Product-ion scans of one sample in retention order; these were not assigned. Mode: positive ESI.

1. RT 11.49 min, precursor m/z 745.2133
mz & I(rel) (%) \\
745.2134 & 100 \\
467.3318 & 3 \\
409.2862 & 2 \\
438.3098 & 2 \\
496.3548 & 2 \\
525.3762 & 2 \\
737.5391 & 2 \\
447.3158 & 2 \\
679.4924 & 1 \\
380.2652 & 1 \\
554.3987 & 1 \\
496.8553 & 1 \\
389.2708 & 1 \\
505.3584 & 1 \\
467.8348 & 1 \\
621.4481 & 1 \\
583.4216 & 1 \\
438.8106 & 1 \\
563.4044 & 1 \\
525.8766 & 1 \\
117.0972 & 1 \\
409.7881 & 1 \\
554.9002 & 1 \\
175.1413 & 1 \\
738.5400 & 1 \\
186.1334 & 1 \\
612.4412 & 1 \\
371.2595 & 1 \\
612.9457 & 1 \\
233.1870 & 1 \\
380.7666 & 1 \\
583.9225 & 1 \\
351.2426 & 1 \\
313.2145 & 1 \\
680.4977 & 1 \\
157.1298 & 1 \\

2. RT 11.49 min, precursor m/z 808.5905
mz & I(rel) (%) \\
808.5898 & 100 \\
759.8912 & 4 \\
760.2231 & 3 \\
759.5542 & 2 \\
806.3179 & 2 \\
806.5692 & 2 \\
117.0976 & 1 \\
504.3519 & 1 \\
417.2855 & 1 \\
760.5544 & 1 \\
475.3286 & 1 \\
175.1428 & 1 \\
806.8243 & 1 \\
438.3104 & 1 \\
447.3155 & 1 \\
533.3698 & 1 \\
562.3979 & 1 \\
409.2868 & 1 \\
157.1300 & 1 \\
446.3058 & 1 \\
806.0665 & 1 \\
389.2708 & 1 \\
388.2643 & 1 \\
760.8908 & 1 \\
591.4169 & 1 \\
745.2130 & 1 \\
87.0492 & 1 \\
621.4476 & 1 \\
554.4003 & 1 \\
505.3577 & 1 \\
496.3556 & 1 \\
533.8725 & 1 \\
620.4445 & 1 \\
489.3479 & 1 \\
504.8551 & 1 \\
525.3767 & 1 \\

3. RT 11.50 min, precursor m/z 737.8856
mz & I(rel) (%) \\
438.3100 & 100 \\
467.3318 & 91 \\
409.2864 & 81 \\
496.3537 & 80 \\
525.3762 & 70 \\
447.3164 & 59 \\
380.2657 & 55 \\
554.3988 & 51 \\
467.8338 & 46 \\
389.2701 & 46 \\
505.3609 & 40 \\
117.0975 & 38 \\
438.8104 & 38 \\
679.4935 & 37 \\
409.7898 & 37 \\
583.4202 & 37 \\
496.8575 & 36 \\
175.1422 & 34 \\
621.4489 & 34 \\
525.8771 & 34 \\
563.4038 & 33 \\
351.2412 & 31 \\
612.4442 & 29 \\
554.9007 & 28 \\
186.1346 & 24 \\
233.1862 & 24 \\
380.7665 & 23 \\
313.2146 & 20 \\
99.0864 & 19 \\
583.9235 & 19 \\
371.2595 & 17 \\
342.2367 & 17 \\
487.3471 & 16 \\
641.4667 & 15 \\
331.2263 & 15 \\
603.4384 & 15 \\

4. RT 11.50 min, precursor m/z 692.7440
mz & I(rel) (%) \\
692.7438 & 100 \\
329.1750 & 5 \\
197.0890 & 4 \\
123.0497 & 2 \\
209.0901 & 2 \\
255.1318 & 2 \\
689.4952 & 2 \\
211.1070 & 2 \\
505.3507 & 2 \\
385.2025 & 2 \\
183.0737 & 2 \\
181.0921 & 2 \\
453.3107 & 2 \\
137.0650 & 2 \\
446.3105 & 2 \\
295.1714 & 2 \\
349.2111 & 2 \\
454.3018 & 2 \\
475.3296 & 2 \\
467.3308 & 2 \\
482.3418 & 1 \\
237.1212 & 1 \\
311.1632 & 1 \\
223.1037 & 1 \\
533.3721 & 1 \\
133.0909 & 1 \\
504.3481 & 1 \\
195.1127 & 1 \\
269.1483 & 1 \\
144.0871 & 1 \\
359.1910 & 1 \\
540.8867 & 1 \\
389.2573 & 1 \\
432.2951 & 1 \\
690.8398 & 1 \\

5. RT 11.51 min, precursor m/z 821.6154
mz & I(rel) (%) \\
526.3675 & 100 \\
468.3221 & 93 \\
497.3455 & 87 \\
117.0974 & 87 \\
555.3904 & 80 \\
410.2770 & 79 \\
496.3530 & 75 \\
381.2560 & 71 \\
438.3062 & 71 \\
613.4344 & 70 \\
439.2978 & 70 \\
584.4103 & 64 \\
525.3730 & 64 \\
157.1300 & 62 \\
380.2626 & 61 \\
818.2587 & 61 \\
467.3291 & 59 \\
175.1434 & 59 \\
818.5900 & 59 \\
526.8679 & 58 \\
447.3146 & 58 \\
554.3965 & 57 \\
737.5402 & 57 \\
99.0856 & 57 \\
409.2854 & 56 \\
774.5632 & 55 \\
642.4569 & 54 \\
817.9233 & 54 \\
795.5802 & 53 \\
467.8332 & 49 \\
555.8880 & 49 \\
497.8470 & 48 \\
87.0498 & 48 \\
584.9113 & 46 \\
475.3332 & 45 \\
671.9842 & 44 \\

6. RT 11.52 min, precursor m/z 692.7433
mz & I(rel) (%) \\
692.7414 & 100 \\
329.1730 & 4 \\
197.0882 & 4 \\
123.0481 & 3 \\
137.0646 & 3 \\
181.0925 & 3 \\
496.3539 & 3 \\
117.0975 & 2 \\
255.1313 & 2 \\
385.2014 & 2 \\
387.2164 & 2 \\
271.1268 & 2 \\
195.1080 & 2 \\
223.1032 & 2 \\
403.2163 & 2 \\
221.1272 & 2 \\
689.4865 & 2 \\
193.0928 & 2 \\
209.0893 & 2 \\
295.1641 & 2 \\
395.2669 & 2 \\
431.2935 & 2 \\
341.1754 & 1 \\
313.2145 & 1 \\
175.1432 & 1 \\
183.0710 & 1 \\
237.1192 & 1 \\
380.2679 & 1 \\
133.0935 & 1 \\
519.3587 & 1 \\
388.2598 & 1 \\
525.3781 & 1 \\
233.1875 & 1 \\
211.1060 & 1 \\
253.1144 & 1 \\

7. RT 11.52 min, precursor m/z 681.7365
mz & I(rel) (%) \\
681.7338 & 100 \\
123.0487 & 6 \\
197.0876 & 5 \\
255.1338 & 4 \\
678.4814 & 3 \\
137.0656 & 3 \\
678.2280 & 3 \\
446.3065 & 3 \\
193.0929 & 2 \\
526.3617 & 2 \\
329.1711 & 2 \\
369.2002 & 2 \\
267.1342 & 2 \\
679.3834 & 2 \\
570.3964 & 2 \\
117.0951 & 2 \\
181.0937 & 2 \\
269.1494 & 2 \\
237.1223 & 2 \\
395.2631 & 2 \\
253.1176 & 2 \\
679.4794 & 2 \\
490.3365 & 2 \\
389.2650 & 2 \\
271.1266 & 2 \\
555.3884 & 2 \\
313.1716 & 2 \\
345.1723 & 2 \\
613.4269 & 2 \\
195.1093 & 2 \\
223.1087 & 2 \\
295.1665 & 1 \\
239.1357 & 1 \\
251.1381 & 1 \\
377.2243 & 1 \\
381.2095 & 1 \\

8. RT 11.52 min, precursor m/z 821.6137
mz & I(rel) (%) \\
526.3665 & 100 \\
439.2977 & 90 \\
438.3065 & 79 \\
584.4100 & 76 \\
468.3198 & 76 \\
117.0968 & 76 \\
818.2505 & 71 \\
555.3895 & 70 \\
497.3423 & 68 \\
525.3738 & 67 \\
613.4326 & 64 \\
737.5394 & 62 \\
496.3519 & 61 \\
795.5781 & 61 \\
175.1420 & 61 \\
157.1298 & 58 \\
467.3308 & 57 \\
410.2765 & 56 \\
679.4930 & 54 \\
584.9111 & 54 \\
642.4584 & 54 \\
447.3141 & 50 \\
99.0864 & 48 \\
554.3950 & 48 \\
381.2523 & 47 \\
409.2863 & 45 \\
681.4703 & 45 \\
475.3286 & 45 \\
389.2717 & 44 \\
497.8459 & 43 \\
583.4153 & 43 \\
555.8870 & 42 \\
621.4480 & 42 \\
525.8750 & 42 \\
504.3493 & 42 \\
233.1858 & 41 \\

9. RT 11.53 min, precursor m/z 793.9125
mz & I(rel) (%) \\
793.9117 & 100 \\
745.2112 & 12 \\
745.5459 & 8 \\
744.8784 & 6 \\
745.8823 & 5 \\
746.2164 & 2 \\
496.3525 & 2 \\
482.3365 & 1 \\
117.0971 & 1 \\
438.3094 & 1 \\
679.4930 & 1 \\
424.2928 & 1 \\
453.3148 & 1 \\
409.2850 & 1 \\
511.3561 & 1 \\
467.3302 & 1 \\
598.4213 & 1 \\
389.2670 & 1 \\
123.0484 & 1 \\
737.5311 & 1 \\
467.8320 & 1 \\
419.2827 & 1 \\
395.2681 & 1 \\
621.4445 & 1 \\
709.5037 & 1 \\
540.3804 & 1 \\
774.5585 & 1 \\
505.3568 & 1 \\
175.1415 & 1 \\
186.1337 & 1 \\
525.3792 & 1 \\
157.1295 & 1 \\
447.3158 & 1 \\
774.8925 & 1 \\
774.2314 & 1 \\
424.7960 & 1 \\

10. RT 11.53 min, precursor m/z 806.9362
mz & I(rel) (%) \\
759.8884 & 100 \\
759.5563 & 86 \\
760.2228 & 69 \\
504.3505 & 61 \\
475.3339 & 53 \\
803.5787 & 52 \\
562.3942 & 49 \\
467.3311 & 48 \\
409.2870 & 47 \\
446.3057 & 46 \\
496.3520 & 46 \\
533.3701 & 45 \\
803.9152 & 45 \\
795.5787 & 43 \\
117.0973 & 43 \\
417.2826 & 42 \\
447.3162 & 40 \\
389.2675 & 38 \\
737.5361 & 36 \\
621.4481 & 36 \\
525.3754 & 36 \\
533.8762 & 36 \\
175.1413 & 35 \\
803.2487 & 35 \\
438.3069 & 35 \\
563.3983 & 34 \\
157.1303 & 34 \\
760.5586 & 33 \\
620.4399 & 33 \\
99.0863 & 31 \\
511.3597 & 31 \\
380.2615 & 30 \\
753.5292 & 30 \\
591.4185 & 30 \\
475.8309 & 30 \\
489.3427 & 29 \\

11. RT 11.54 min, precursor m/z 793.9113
mz & I(rel) (%) \\
793.9105 & 100 \\
745.2102 & 9 \\
745.5436 & 6 \\
744.8759 & 6 \\
745.8792 & 4 \\
511.3588 & 2 \\
482.3370 & 1 \\
467.3306 & 1 \\
438.3082 & 1 \\
453.3115 & 1 \\
175.1421 & 1 \\
525.3718 & 1 \\
496.3524 & 1 \\
424.2909 & 1 \\
117.0971 & 1 \\
540.3810 & 1 \\
366.2498 & 1 \\
99.0849 & 1 \\
746.2123 & 1 \\
598.4240 & 1 \\
482.8393 & 1 \\
395.2677 & 1 \\
389.2710 & 1 \\
554.3939 & 1 \\
157.1309 & 1 \\
737.5392 & 1 \\
563.4001 & 1 \\
447.3154 & 1 \\
380.2642 & 1 \\
767.5419 & 1 \\
467.8317 & 1 \\
453.8153 & 1 \\
569.9028 & 1 \\
621.4434 & 1 \\
540.8843 & 1 \\
511.8585 & 1 \\

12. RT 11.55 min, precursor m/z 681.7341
mz & I(rel) (%) \\
681.7341 & 100 \\
123.0469 & 4 \\
197.0878 & 4 \\
329.1735 & 2 \\
195.1102 & 2 \\
679.3702 & 2 \\
209.0860 & 2 \\
193.0915 & 2 \\
255.1283 & 2 \\
271.1307 & 2 \\
211.1053 & 2 \\
678.4895 & 2 \\
165.0597 & 2 \\
679.4920 & 2 \\
341.1757 & 2 \\
467.3305 & 1 \\
323.1627 & 1 \\
417.2793 & 1 \\
191.0773 & 1 \\
133.0918 & 1 \\
295.1630 & 1 \\
237.1230 & 1 \\
475.3265 & 1 \\
353.1724 & 1 \\
419.2843 & 1 \\
403.2226 & 1 \\
460.3135 & 1 \\
438.3069 & 1 \\
281.1516 & 1 \\
511.3513 & 1 \\
569.4004 & 1 \\
157.1277 & 1 \\
307.1684 & 1 \\
534.3609 & 1 \\
447.3093 & 1 \\
365.2066 & 1 \\

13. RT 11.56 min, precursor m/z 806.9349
mz & I(rel) (%) \\
504.3496 & 100 \\
759.8867 & 94 \\
467.3312 & 83 \\
562.3932 & 81 \\
475.3275 & 72 \\
446.3053 & 67 \\
175.1402 & 66 \\
759.5521 & 65 \\
533.3683 & 62 \\
591.4165 & 61 \\
737.5344 & 61 \\
760.2208 & 58 \\
525.3751 & 58 \\
388.2594 & 58 \\
409.2865 & 57 \\
496.3490 & 56 \\
620.4351 & 52 \\
438.3076 & 51 \\
795.5778 & 49 \\
417.2828 & 49 \\
504.8520 & 48 \\
117.0971 & 48 \\
505.3579 & 47 \\
467.8298 & 46 \\
447.3155 & 44 \\
157.1305 & 43 \\
621.4458 & 43 \\
359.2397 & 43 \\
554.3965 & 41 \\
583.4172 & 41 \\
475.8295 & 39 \\
649.4617 & 39 \\
533.8732 & 38 \\
489.3413 & 38 \\
562.8984 & 38 \\
679.4911 & 37 \\

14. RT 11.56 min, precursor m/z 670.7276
mz & I(rel) (%) \\
670.7266 & 100 \\
123.0475 & 8 \\
209.0883 & 4 \\
197.0871 & 4 \\
223.1046 & 4 \\
329.1716 & 3 \\
181.0947 & 3 \\
237.1205 & 3 \\
137.0645 & 3 \\
424.2881 & 3 \\
369.2112 & 3 \\
239.1363 & 3 \\
195.1112 & 3 \\
341.1724 & 2 \\
255.1332 & 2 \\
482.3363 & 2 \\
193.0957 & 2 \\
446.3010 & 2 \\
555.3874 & 2 \\
667.2233 & 2 \\
253.1520 & 2 \\
271.1277 & 2 \\
667.4734 & 2 \\
179.0771 & 2 \\
267.1316 & 2 \\
403.2133 & 2 \\
99.0856 & 2 \\
251.1390 & 2 \\
117.0976 & 2 \\
277.1529 & 2 \\
432.2899 & 2 \\
133.0945 & 2 \\
325.1777 & 2 \\
519.3588 & 2 \\
211.1036 & 2 \\
438.3020 & 2 \\

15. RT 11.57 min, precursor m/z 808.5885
mz & I(rel) (%) \\
808.5881 & 100 \\
475.3278 & 1 \\
446.3062 & 1 \\
504.3516 & 1 \\
417.2844 & 1 \\
759.8867 & 1 \\
467.3293 & 1 \\
533.3738 & 1 \\
496.3524 & 1 \\
438.3077 & 1 \\
795.5797 & 1 \\
562.3957 & 1 \\
117.0971 & 1 \\
447.3113 & 1 \\
409.2856 & 1 \\
591.4182 & 1 \\
563.3993 & 1 \\
737.5373 & 1 \\
533.8741 & 1 \\
679.4919 & 1 \\
389.2693 & 1 \\
759.5529 & 1 \\
621.4481 & 1 \\
525.3752 & 1 \\
505.3586 & 1 \\
453.3149 & 1 \\
175.1407 & 1 \\
760.2185 & 1 \\
562.8922 & 1 \\
99.0851 & 1 \\
649.4633 & 1 \\
405.2654 & 1 \\
475.8310 & 1 \\
583.4182 & 1 \\
115.0807 & 1 \\
467.8320 & 1 \\

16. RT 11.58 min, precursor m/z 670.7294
mz & I(rel) (%) \\
670.7274 & 100 \\
123.0483 & 6 \\
137.0640 & 4 \\
329.1747 & 3 \\
237.1225 & 3 \\
181.0925 & 3 \\
195.1085 & 3 \\
193.0933 & 3 \\
255.1347 & 2 \\
311.1635 & 2 \\
253.1134 & 2 \\
209.0905 & 2 \\
341.1743 & 2 \\
163.0798 & 2 \\
197.0875 & 2 \\
179.0779 & 2 \\
667.4058 & 2 \\
424.2925 & 2 \\
223.1021 & 2 \\
380.2639 & 2 \\
221.1254 & 2 \\
373.2533 & 2 \\
183.0719 & 2 \\
369.2040 & 2 \\
667.4603 & 2 \\
667.2250 & 2 \\
269.1481 & 2 \\
447.3091 & 2 \\
211.1097 & 2 \\
460.3190 & 2 \\
540.8788 & 2 \\
511.3558 & 1 \\
351.1944 & 1 \\
367.1925 & 1 \\
313.1767 & 1 \\
410.2784 & 1 \\

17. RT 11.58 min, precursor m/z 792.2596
mz & I(rel) (%) \\
745.2112 & 100 \\
744.8784 & 77 \\
745.5462 & 72 \\
745.8799 & 30 \\
482.3364 & 28 \\
453.3125 & 27 \\
496.3508 & 24 \\
467.3302 & 22 \\
438.3104 & 22 \\
424.2913 & 22 \\
409.2865 & 20 \\
511.3582 & 19 \\
525.3751 & 17 \\
117.0972 & 17 \\
447.3150 & 16 \\
598.4257 & 15 \\
419.2785 & 15 \\
737.5364 & 15 \\
395.2709 & 15 \\
679.4921 & 15 \\
540.3824 & 14 \\
540.8810 & 14 \\
511.8598 & 14 \\
569.4036 & 14 \\
175.1417 & 13 \\
157.1308 & 13 \\
767.5491 & 12 \\
477.3268 & 12 \\
505.3567 & 12 \\
554.3980 & 12 \\
651.4553 & 12 \\
709.5046 & 12 \\
746.2182 & 12 \\
627.4490 & 11 \\
453.8163 & 11 \\
467.8325 & 11 \\

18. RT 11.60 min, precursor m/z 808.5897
mz & I(rel) (%) \\
808.5899 & 100 \\
446.3072 & 1 \\
504.3528 & 1 \\
533.3754 & 1 \\
117.0969 & 1 \\
475.3280 & 1 \\
438.3097 & 1 \\
447.3135 & 1 \\
467.3333 & 1 \\
417.2837 & 1 \\
562.3961 & 1 \\
737.5394 & 1 \\
591.4163 & 1 \\
496.3535 & 1 \\
505.3554 & 1 \\
388.2634 & 1 \\
525.3763 & 1 \\
795.5840 & 1 \\
620.4384 & 1 \\
621.4485 & 1 \\
679.4920 & 1 \\
563.4045 & 1 \\
649.4655 & 1 \\
175.1423 & 1 \\
409.2904 & 1 \\
475.8315 & 1 \\
533.8766 & 1 \\
504.8542 & 1 \\
389.2706 & 1 \\
554.3970 & 1 \\
157.1307 & 1 \\
753.5358 & 1 \\
467.8331 & 1 \\
446.8046 & 1 \\
695.4885 & 1 \\

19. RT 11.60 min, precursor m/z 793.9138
mz & I(rel) (%) \\
793.9135 & 100 \\
745.2144 & 3 \\
745.5471 & 2 \\
744.8787 & 2 \\
482.3379 & 1 \\
745.8812 & 1 \\
511.3596 & 1 \\
467.3315 & 1 \\
438.3095 & 1 \\
453.3151 & 1 \\
540.3834 & 1 \\
117.0975 & 1 \\
496.3523 & 1 \\
424.2944 & 1 \\
447.3132 & 1 \\
737.5393 & 1 \\
395.2718 & 1 \\
419.2826 & 1 \\
175.1417 & 1 \\
409.2885 & 1 \\
569.4060 & 1 \\
511.8652 & 1 \\
525.3766 & 1 \\
569.9062 & 1 \\
366.2477 & 1 \\
540.8827 & 1 \\
767.5501 & 1 \\
679.4953 & 1 \\
482.8393 & 1 \\
233.1869 & 1 \\
424.7952 & 1 \\
157.1305 & 1 \\
496.8570 & 1 \\
389.2709 & 1 \\
99.0848 & 1 \\
746.2201 & 1 \\

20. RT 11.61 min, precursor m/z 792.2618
mz & I(rel) (%) \\
745.2125 & 100 \\
745.5477 & 76 \\
744.8782 & 75 \\
453.3147 & 35 \\
467.3315 & 33 \\
511.3597 & 32 \\
745.8841 & 30 \\
117.0971 & 29 \\
424.2923 & 28 \\
482.3380 & 28 \\
438.3066 & 26 \\
540.3840 & 26 \\
525.3769 & 26 \\
496.3533 & 24 \\
409.2875 & 23 \\
737.5378 & 22 \\
598.4283 & 22 \\
569.4058 & 21 \\
569.9077 & 20 \\
395.2695 & 19 \\
554.3976 & 19 \\
767.5493 & 19 \\
679.4964 & 18 \\
389.2693 & 18 \\
157.1297 & 18 \\
511.8629 & 18 \\
447.3152 & 18 \\
563.4031 & 17 \\
482.8396 & 17 \\
709.5068 & 16 \\
477.3298 & 16 \\
525.8791 & 16 \\
175.1426 & 16 \\
453.8151 & 15 \\
419.2832 & 15 \\
361.2361 & 15 \\

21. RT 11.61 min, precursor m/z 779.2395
mz & I(rel) (%) \\
779.2376 & 100 \\
438.3083 & 2 \\
759.5552 & 2 \\
759.8878 & 2 \\
460.3216 & 2 \\
489.3440 & 2 \\
467.3294 & 2 \\
175.1418 & 2 \\
117.0978 & 1 \\
431.2991 & 1 \\
525.3762 & 1 \\
737.5383 & 1 \\
760.2233 & 1 \\
389.2719 & 1 \\
621.4484 & 1 \\
518.8708 & 1 \\
447.3130 & 1 \\
87.0475 & 1 \\
197.0891 & 1 \\
157.1294 & 1 \\
547.3889 & 1 \\
402.2772 & 1 \\
467.8343 & 1 \\
373.2560 & 1 \\
123.0490 & 1 \\
496.3533 & 1 \\
554.3978 & 1 \\
438.8109 & 1 \\
380.2664 & 1 \\
679.4891 & 1 \\
433.3049 & 1 \\
505.3566 & 1 \\
329.1761 & 1 \\
525.8765 & 1 \\
409.2866 & 1 \\
723.5192 & 1 \\

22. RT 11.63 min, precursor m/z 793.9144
mz & I(rel) (%) \\
793.9142 & 100 \\
745.2120 & 2 \\
745.5497 & 2 \\
744.8795 & 2 \\
482.3378 & 1 \\
438.3109 & 1 \\
424.2945 & 1 \\
453.3142 & 1 \\
467.3331 & 1 \\
496.3538 & 1 \\
511.3610 & 1 \\
540.3842 & 1 \\
525.3767 & 1 \\
409.2858 & 1 \\
737.5373 & 1 \\
482.8405 & 1 \\
598.4284 & 1 \\
117.0967 & 1 \\
511.8619 & 1 \\
395.2709 & 1 \\
679.4962 & 1 \\
447.3160 & 1 \\
569.4043 & 1 \\
709.5062 & 1 \\
467.8341 & 1 \\
745.8815 & 1 \\
505.3605 & 1 \\
767.5519 & 1 \\
380.2647 & 1 \\
99.0857 & 1 \\
569.9061 & 1 \\
554.3983 & 1 \\
540.8832 & 1 \\
175.1426 & 1 \\
621.4515 & 1 \\
496.8589 & 1 \\

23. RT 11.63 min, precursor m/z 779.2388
mz & I(rel) (%) \\
779.2381 & 100 \\
409.2867 & 2 \\
431.3018 & 2 \\
117.0985 & 1 \\
467.3353 & 1 \\
460.3238 & 1 \\
438.3086 & 1 \\
518.3690 & 1 \\
496.3543 & 1 \\
505.3602 & 1 \\
554.4014 & 1 \\
389.2688 & 1 \\
489.3415 & 1 \\
737.5405 & 1 \\
175.1416 & 1 \\
157.1298 & 1 \\
433.2983 & 1 \\
621.4468 & 1 \\
115.0804 & 1 \\
99.0862 & 1 \\
496.8571 & 1 \\
759.8862 & 1 \\
723.5245 & 1 \\
583.4220 & 1 \\
759.5576 & 1 \\
576.4189 & 1 \\
447.3165 & 1 \\
547.3867 & 1 \\
373.2556 & 1 \\
525.3725 & 1 \\
380.2611 & 1 \\
679.4910 & 1 \\
460.8266 & 1 \\
233.1861 & 1 \\
489.8485 & 1 \\
518.8683 & 1 \\

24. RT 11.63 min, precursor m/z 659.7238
mz & I(rel) (%) \\
659.7224 & 100 \\
656.6333 & 6 \\
197.0881 & 6 \\
123.0475 & 4 \\
329.1747 & 3 \\
209.0878 & 3 \\
137.0618 & 3 \\
438.3068 & 3 \\
237.1192 & 2 \\
657.6454 & 2 \\
181.0927 & 2 \\
467.3268 & 2 \\
255.1336 & 2 \\
211.1069 & 2 \\
341.1765 & 2 \\
313.1803 & 2 \\
612.4373 & 2 \\
117.0961 & 2 \\
311.1653 & 2 \\
496.3575 & 2 \\
195.1102 & 2 \\
223.1065 & 2 \\
193.0926 & 2 \\
251.1407 & 2 \\
271.1295 & 2 \\
197.1252 & 2 \\
265.1178 & 1 \\
388.2610 & 1 \\
577.4023 & 1 \\
623.4265 & 1 \\
325.1779 & 1 \\
267.1311 & 1 \\
179.0759 & 1 \\
417.2852 & 1 \\
447.3163 & 1 \\
253.1198 & 1 \\

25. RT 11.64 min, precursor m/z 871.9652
mz & I(rel) (%) \\
871.9664 & 100 \\
823.2618 & 2 \\
99.0844 & 1 \\
117.0974 & 1 \\
822.9354 & 1 \\
823.6002 & 1 \\
512.3467 & 1 \\
454.3075 & 1 \\
115.0810 & 1 \\
823.9319 & 1 \\
555.3939 & 1 \\
599.4222 & 1 \\
175.1423 & 1 \\
657.4537 & 1 \\
795.5767 & 1 \\
504.3505 & 1 \\
541.3709 & 1 \\
483.8288 & 1 \\
525.3822 & 1 \\
570.3942 & 1 \\
621.4406 & 1 \\
808.2570 & 1 \\
533.3691 & 1 \\
468.3243 & 1 \\
483.3310 & 1 \\
460.3207 & 1 \\
541.8685 & 1 \\
583.4227 & 1 \\
686.4825 & 1 \\
475.3347 & 1 \\
173.1061 & 1 \\
447.3209 & 1 \\
511.8593 & 1 \\
584.4142 & 1 \\
628.9376 & 1 \\
562.3942 & 1 \\

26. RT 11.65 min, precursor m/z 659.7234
mz & I(rel) (%) \\
659.7233 & 100 \\
656.6326 & 7 \\
137.0648 & 4 \\
197.0872 & 4 \\
181.0928 & 3 \\
123.0481 & 3 \\
329.1720 & 3 \\
209.0891 & 3 \\
211.1045 & 3 \\
255.1360 & 2 \\
341.1734 & 2 \\
195.1079 & 2 \\
657.6426 & 2 \\
193.0933 & 2 \\
467.3283 & 2 \\
657.4508 & 2 \\
657.6211 & 2 \\
438.3063 & 2 \\
313.1756 & 2 \\
540.3870 & 2 \\
525.3726 & 2 \\
325.1765 & 2 \\
583.4170 & 2 \\
373.2574 & 2 \\
353.1769 & 1 \\
599.4179 & 1 \\
417.2874 & 1 \\
175.1413 & 1 \\
235.1421 & 1 \\
584.4114 & 1 \\
311.1651 & 1 \\
221.1259 & 1 \\
541.8751 & 1 \\
424.2931 & 1 \\
541.3745 & 1 \\
447.3138 & 1 \\

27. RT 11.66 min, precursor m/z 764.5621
mz & I(rel) (%) \\
764.5609 & 100 \\
762.5404 & 8 \\
762.2905 & 8 \\
745.2125 & 7 \\
744.8810 & 6 \\
762.7931 & 5 \\
762.0396 & 5 \\
745.5482 & 4 \\
467.3315 & 3 \\
763.0430 & 3 \\
496.3544 & 2 \\
525.3790 & 2 \\
409.2884 & 2 \\
438.3094 & 2 \\
760.8951 & 2 \\
447.3145 & 2 \\
745.8845 & 2 \\
737.5361 & 2 \\
467.8342 & 2 \\
175.1423 & 2 \\
389.2717 & 2 \\
505.3587 & 2 \\
554.3971 & 2 \\
554.9014 & 1 \\
117.0971 & 1 \\
380.2669 & 1 \\
409.7891 & 1 \\
583.4241 & 1 \\
563.4036 & 1 \\
679.4918 & 1 \\
621.4497 & 1 \\
496.8559 & 1 \\
761.2270 & 1 \\
438.8118 & 1 \\
233.1866 & 1 \\
641.4667 & 1 \\

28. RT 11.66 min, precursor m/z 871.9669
mz & I(rel) (%) \\
871.9664 & 100 \\
425.2840 & 1 \\
541.3718 & 1 \\
823.2626 & 1 \\
99.0855 & 1 \\
117.0961 & 1 \\
823.6017 & 1 \\
599.4186 & 1 \\
496.3540 & 1 \\
657.4614 & 1 \\
157.1315 & 1 \\
175.1407 & 1 \\
454.3095 & 1 \\
628.4404 & 1 \\
795.5848 & 1 \\
547.3853 & 1 \\
548.3814 & 1 \\
432.2930 & 1 \\
409.2863 & 1 \\
613.4299 & 1 \\
599.9220 & 1 \\
570.3920 & 1 \\
489.3418 & 1 \\
822.9343 & 1 \\
186.1339 & 1 \\
497.3457 & 1 \\
686.4883 & 1 \\
461.3089 & 1 \\
512.3512 & 1 \\
854.6227 & 1 \\
570.8993 & 1 \\

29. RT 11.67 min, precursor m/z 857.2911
mz & I(rel) (%) \\
857.2901 & 100 \\
808.5892 & 3 \\
808.9236 & 3 \\
808.2549 & 2 \\
117.0971 & 1 \\
809.2596 & 1 \\
853.6179 & 1 \\
504.3535 & 1 \\
99.0856 & 1 \\
438.3074 & 1 \\
467.3362 & 1 \\
490.3344 & 1 \\
854.6157 & 1 \\
482.3358 & 1 \\
737.5324 & 1 \\
388.2629 & 1 \\
505.3563 & 1 \\
157.1325 & 1 \\
87.0492 & 1 \\
548.3788 & 1 \\
175.1409 & 1 \\
635.4370 & 1 \\
81.0354 & 1 \\
197.0879 & 1 \\
793.9122 & 1 \\
519.3606 & 1 \\
533.3733 & 1 \\
475.3275 & 1 \\
497.3490 & 1 \\
577.4067 & 1 \\
621.4457 & 1 \\
123.0499 & 1 \\
446.3111 & 1 \\
855.6385 & 1 \\
424.2971 & 1 \\
151.0925 & 1 \\

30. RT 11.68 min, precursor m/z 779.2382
mz & I(rel) (%) \\
779.2370 & 100 \\
460.3222 & 2 \\
496.3524 & 1 \\
438.3091 & 1 \\
489.3436 & 1 \\
576.4103 & 1 \\
431.3013 & 1 \\
547.3893 & 1 \\
467.3307 & 1 \\
117.0971 & 1 \\
409.2884 & 1 \\
525.3752 & 1 \\
518.3683 & 1 \\
447.3152 & 1 \\
175.1416 & 1 \\
554.3984 & 1 \\
518.8685 & 1 \\
438.8102 & 1 \\
723.5212 & 1 \\
737.5349 & 1 \\
380.2647 & 1 \\
402.2776 & 1 \\
489.8498 & 1 \\
389.2718 & 1 \\
679.4932 & 1 \\
547.8906 & 1 \\
433.3002 & 1 \\
505.3601 & 1 \\
460.8230 & 1 \\
467.8328 & 1 \\
496.8543 & 1 \\
576.9147 & 1 \\
612.4424 & 1 \\
409.7878 & 1 \\
491.3455 & 1 \\
563.4081 & 1 \\

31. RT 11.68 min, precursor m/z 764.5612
mz & I(rel) (%) \\
764.5614 & 100 \\
762.2903 & 4 \\
762.5437 & 3 \\
438.3103 & 3 \\
762.0390 & 3 \\
762.7896 & 2 \\
409.2857 & 2 \\
496.3538 & 2 \\
467.3323 & 2 \\
744.8765 & 2 \\
745.2141 & 2 \\
554.3983 & 2 \\
525.3765 & 2 \\
447.3177 & 2 \\
737.5383 & 2 \\
679.4944 & 1 \\
380.2644 & 1 \\
389.2704 & 1 \\
745.5436 & 1 \\
117.0967 & 1 \\
621.4485 & 1 \\
763.0404 & 1 \\
525.8777 & 1 \\
496.8553 & 1 \\
583.4210 & 1 \\
438.8106 & 1 \\
563.4045 & 1 \\
175.1418 & 1 \\
467.8341 & 1 \\
505.3617 & 1 \\
186.1339 & 1 \\
612.4407 & 1 \\
409.7869 & 1 \\
554.8995 & 1 \\
313.2125 & 1 \\
233.1875 & 1 \\

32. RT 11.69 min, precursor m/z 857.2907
mz & I(rel) (%) \\
857.2902 & 100 \\
808.5916 & 2 \\
808.2570 & 1 \\
808.9248 & 1 \\
157.1305 & 1 \\
606.4274 & 1 \\
577.4037 & 1 \\
99.0851 & 1 \\
496.3517 & 1 \\
519.3611 & 1 \\
809.2585 & 1 \\
467.3323 & 1 \\
175.1431 & 1 \\
438.3099 & 1 \\
490.3326 & 1 \\
403.2692 & 1 \\
563.4037 & 1 \\
555.3897 & 1 \\
511.3645 & 1 \\
461.3135 & 1 \\
117.0972 & 1 \\
855.6218 & 1 \\
548.3834 & 1 \\
424.2923 & 1 \\
447.3132 & 1 \\
621.4458 & 1 \\
525.8809 & 1 \\
409.2856 & 1 \\
475.3266 & 1 \\
410.2835 & 1 \\
635.4515 & 1 \\
504.3520 & 1 \\
432.7931 & 1 \\
649.4579 & 1 \\
853.6207 & 1 \\
123.0502 & 1 \\

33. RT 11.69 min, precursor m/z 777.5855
mz & I(rel) (%) \\
489.3448 & 100 \\
460.3247 & 97 \\
518.3672 & 87 \\
438.3118 & 85 \\
547.3889 & 84 \\
467.3301 & 83 \\
496.3515 & 80 \\
431.3015 & 77 \\
402.2781 & 75 \\
409.2869 & 74 \\
525.3771 & 69 \\
554.3990 & 62 \\
737.5392 & 62 \\
460.8256 & 57 \\
605.4329 & 52 \\
117.0977 & 52 \\
447.3142 & 52 \\
467.8334 & 51 \\
489.8476 & 47 \\
679.4940 & 46 \\
433.2980 & 46 \\
380.2652 & 46 \\
175.1428 & 45 \\
576.4125 & 45 \\
389.2715 & 45 \\
723.5203 & 44 \\
563.4042 & 42 \\
496.8547 & 42 \\
518.8703 & 42 \\
621.4517 & 41 \\
438.8101 & 40 \\
554.9004 & 40 \\
583.4225 & 40 \\
375.2545 & 36 \\
373.2563 & 36 \\
491.3429 & 36 \\

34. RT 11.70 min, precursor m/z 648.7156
mz & I(rel) (%) \\
648.7150 & 100 \\
181.0929 & 7 \\
329.1724 & 7 \\
197.0881 & 6 \\
123.0486 & 4 \\
255.1323 & 4 \\
137.0643 & 3 \\
195.1118 & 3 \\
237.1237 & 3 \\
209.0873 & 2 \\
179.0758 & 2 \\
211.1041 & 2 \\
223.1043 & 2 \\
193.0945 & 2 \\
253.1576 & 2 \\
271.1298 & 2 \\
295.1662 & 2 \\
117.0970 & 2 \\
253.1186 & 2 \\
309.1471 & 2 \\
540.3885 & 2 \\
325.1803 & 2 \\
269.1484 & 2 \\
323.1631 & 2 \\
525.3736 & 2 \\
283.1265 & 1 \\
311.1599 & 1 \\
645.3333 & 1 \\
235.1468 & 1 \\
533.3685 & 1 \\
606.4198 & 1 \\
341.1739 & 1 \\
265.1197 & 1 \\
281.1491 & 1 \\
461.3145 & 1 \\
267.1335 & 1 \\

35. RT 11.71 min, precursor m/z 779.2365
mz & I(rel) (%) \\
779.2368 & 100 \\
467.3315 & 1 \\
489.3436 & 1 \\
431.3003 & 1 \\
409.2871 & 1 \\
460.3230 & 1 \\
547.3887 & 1 \\
518.3672 & 1 \\
496.3543 & 1 \\
438.3102 & 1 \\
433.2994 & 1 \\
117.0972 & 1 \\
447.3155 & 1 \\
525.3737 & 1 \\
489.8478 & 1 \\
737.5370 & 1 \\
576.4144 & 1 \\
460.8248 & 1 \\
380.2631 & 1 \\
554.3965 & 1 \\
402.2803 & 1 \\
563.4031 & 1 \\
389.2718 & 1 \\
505.3593 & 1 \\
175.1421 & 1 \\
723.5251 & 1 \\
518.8684 & 1 \\
525.8774 & 1 \\
99.0859 & 1 \\
547.8918 & 1 \\
679.4919 & 1 \\
583.4201 & 1 \\
605.4345 & 1 \\
621.4501 & 1 \\
438.8077 & 1 \\
431.8001 & 1 \\

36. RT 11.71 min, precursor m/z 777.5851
mz & I(rel) (%) \\
460.3218 & 100 \\
431.3014 & 88 \\
467.3321 & 88 \\
438.3095 & 85 \\
489.3465 & 83 \\
496.3519 & 73 \\
525.3748 & 71 \\
518.3652 & 68 \\
547.3902 & 65 \\
402.2810 & 61 \\
117.0965 & 60 \\
409.2862 & 59 \\
447.3160 & 58 \\
554.3947 & 58 \\
433.2981 & 57 \\
576.4092 & 52 \\
737.5386 & 51 \\
467.8326 & 51 \\
679.4916 & 48 \\
460.8229 & 46 \\
489.8471 & 46 \\
380.2631 & 45 \\
496.8559 & 44 \\
621.4476 & 42 \\
723.5187 & 41 \\
373.2550 & 40 \\
175.1422 & 39 \\
665.4775 & 38 \\
438.8110 & 37 \\
233.1866 & 36 \\
547.8928 & 35 \\
389.2711 & 35 \\
525.8762 & 35 \\
505.3604 & 35 \\
375.2549 & 35 \\
491.3421 & 35 \\

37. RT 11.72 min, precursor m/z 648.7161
mz & I(rel) (%) \\
648.7142 & 100 \\
329.1730 & 5 \\
209.0887 & 5 \\
197.0877 & 4 \\
123.0489 & 3 \\
341.1746 & 3 \\
181.0905 & 3 \\
137.0637 & 3 \\
237.1202 & 2 \\
255.1338 & 2 \\
251.1358 & 2 \\
496.3571 & 2 \\
554.3907 & 2 \\
438.3111 & 2 \\
193.0952 & 2 \\
343.1877 & 2 \\
295.1653 & 2 \\
223.1034 & 2 \\
467.3312 & 2 \\
313.1796 & 2 \\
117.0972 & 2 \\
211.1031 & 2 \\
403.2661 & 2 \\
271.1271 & 2 \\
351.2411 & 2 \\
311.1638 & 2 \\
345.1684 & 2 \\
267.1338 & 2 \\
183.0699 & 2 \\
548.3828 & 2 \\
175.1435 & 1 \\
367.1877 & 1 \\
409.2859 & 1 \\
380.2661 & 1 \\
207.1092 & 1 \\
447.3197 & 1 \\

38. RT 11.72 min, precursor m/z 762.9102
mz & I(rel) (%) \\
438.3103 & 100 \\
496.3541 & 96 \\
467.3318 & 96 \\
525.3768 & 88 \\
409.2870 & 82 \\
447.3156 & 70 \\
554.3978 & 69 \\
380.2646 & 66 \\
679.4933 & 62 \\
737.5394 & 59 \\
505.3578 & 59 \\
389.2690 & 54 \\
759.8875 & 50 \\
175.1416 & 49 \\
438.8113 & 49 \\
496.8542 & 48 \\
467.8351 & 48 \\
583.4194 & 47 \\
621.4477 & 44 \\
563.4029 & 44 \\
117.0971 & 43 \\
525.8783 & 43 \\
186.1328 & 40 \\
554.8990 & 39 \\
612.4401 & 39 \\
409.7871 & 37 \\
380.7674 & 36 \\
760.2246 & 36 \\
738.5391 & 33 \\
313.2142 & 31 \\
157.1115 & 31 \\
351.2425 & 30 \\
439.3118 & 30 \\
583.9232 & 29 \\
371.2589 & 25 \\

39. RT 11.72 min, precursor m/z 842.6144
mz & I(rel) (%) \\
842.6131 & 100 \\
793.9109 & 3 \\
794.2458 & 2 \\
793.5778 & 2 \\
794.5846 & 1 \\
99.0854 & 1 \\
117.0965 & 1 \\
438.3093 & 1 \\
468.3236 & 1 \\
778.9016 & 1 \\
175.1418 & 1 \\
468.8205 & 1 \\
497.3451 & 1 \\
584.4120 & 1 \\
555.3870 & 1 \\
526.3676 & 1 \\
642.9623 & 1 \\
525.3726 & 1 \\
496.3524 & 1 \\
157.1302 & 1 \\
795.5809 & 1 \\
797.5635 & 1 \\
839.6060 & 1 \\
467.3342 & 1 \\
439.2985 & 1 \\
380.2647 & 1 \\
794.9191 & 1 \\
482.3356 & 1 \\
779.5703 & 1 \\
410.2746 & 1 \\
453.3134 & 1 \\
642.4576 & 1 \\
613.9339 & 1 \\
779.2359 & 1 \\
446.3079 & 1 \\
504.3505 & 1 \\

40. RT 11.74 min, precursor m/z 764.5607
mz & I(rel) (%) \\
764.5594 & 100 \\
438.3086 & 3 \\
467.3305 & 3 \\
496.3529 & 2 \\
409.2857 & 2 \\
525.3752 & 2 \\
554.3968 & 2 \\
737.5352 & 2 \\
496.8548 & 1 \\
447.3143 & 1 \\
380.2633 & 1 \\
583.4189 & 1 \\
467.8314 & 1 \\
679.4938 & 1 \\
389.2690 & 1 \\
438.8114 & 1 \\
762.2911 & 1 \\
505.3585 & 1 \\
525.8770 & 1 \\
621.4456 & 1 \\
117.0964 & 1 \\
762.5380 & 1 \\
563.4008 & 1 \\
554.8989 & 1 \\
409.7871 & 1 \\
762.0349 & 1 \\
175.1411 & 1 \\
612.4424 & 1 \\
738.5400 & 1 \\
186.1319 & 1 \\
583.9215 & 1 \\
371.2585 & 1 \\
157.1106 & 1 \\
612.9422 & 1 \\
762.7864 & 1 \\
233.1851 & 1 \\

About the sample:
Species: Mus musculus
Mass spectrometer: maXis
Preparation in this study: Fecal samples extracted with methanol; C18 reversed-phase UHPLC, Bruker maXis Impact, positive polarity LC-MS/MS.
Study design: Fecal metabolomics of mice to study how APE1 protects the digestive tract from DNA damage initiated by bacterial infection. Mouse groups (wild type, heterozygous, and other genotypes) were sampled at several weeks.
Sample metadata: extract: methanol; material: feces; method: C18 RP-UHPLC, positive mode, maXis Impact
Dataset: SEED Mouse Fecal
Tags: mouse, fecal, SEED
